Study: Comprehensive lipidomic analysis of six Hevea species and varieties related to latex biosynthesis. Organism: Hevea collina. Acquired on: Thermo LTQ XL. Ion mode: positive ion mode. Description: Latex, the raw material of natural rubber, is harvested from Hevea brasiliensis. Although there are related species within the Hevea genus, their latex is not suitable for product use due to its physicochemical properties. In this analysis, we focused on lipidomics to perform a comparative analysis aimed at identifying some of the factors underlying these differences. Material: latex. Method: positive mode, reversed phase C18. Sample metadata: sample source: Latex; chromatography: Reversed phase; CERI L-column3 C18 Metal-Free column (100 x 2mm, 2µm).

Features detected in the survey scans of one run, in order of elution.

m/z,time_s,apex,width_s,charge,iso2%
889.7,1347,3.5e4,16,1,-
912.7,1347,2.1e4,12,-,-
867.7,1347,1.4e4,16,1,-
905.6,1347,1.4e4,28,-,-
884.7,1347,1.4e4,12,-,-
812.7,1347,1.3e4,16,1,-
784.7,1347,1.1e4,20,1,-
570.4,1351,1.5e4,16,-,-
989.7,1351,7.5e3,24,1,-
645.5,1359,1.5e4,16,1,-
605.5,1359,7.9e3,16,-,-
1004.3,1359,7.9e3,144,-,-
684.6,1363,1.8e4,21,1,-
861.7,1375,4.7e4,16,1,-
856.7,1375,4.1e4,16,1,16
884.7,1375,2.6e4,21,1,23
877.6,1375,1.6e4,12,1,-
1443.4,1375,8.8e3,21,1,-
397.4,1375,8.7e3,25,-,-
1004.3,1375,7.6e3,39,-,-
906.3,1379,2.9e4,12,1,-
791.2,1379,2.4e4,228,1,-
429.1,1379,1.3e4,31,1,-
808.2,1384,8.1e3,149,-,-
904.7,1388,1.5e4,16,-,-
882.7,1388,1.3e4,20,1,-
371.1,1392,7.8e3,20,-,-
647.4,1396,1.6e5,15,1,-
239.1,1403,1.2e4,21,-,-
1258.6,1403,1.1e4,132,-,-
647.5,1404,1.2e7,6,1,12
648.5,1404,5.3e6,6,1,4
648.2,1404,2.1e4,11,-,-
648.2,1404,1.9e4,11,-,-
591.4,1404,1.9e4,6,-,-
459.3,1404,1.5e4,15,-,-
884.3,1404,8.6e3,165,-,-
647.5,1406,1.4e7,6,1,11
663.5,1406,4.8e4,30,1,-
403.2,1406,3.4e4,15,-,-
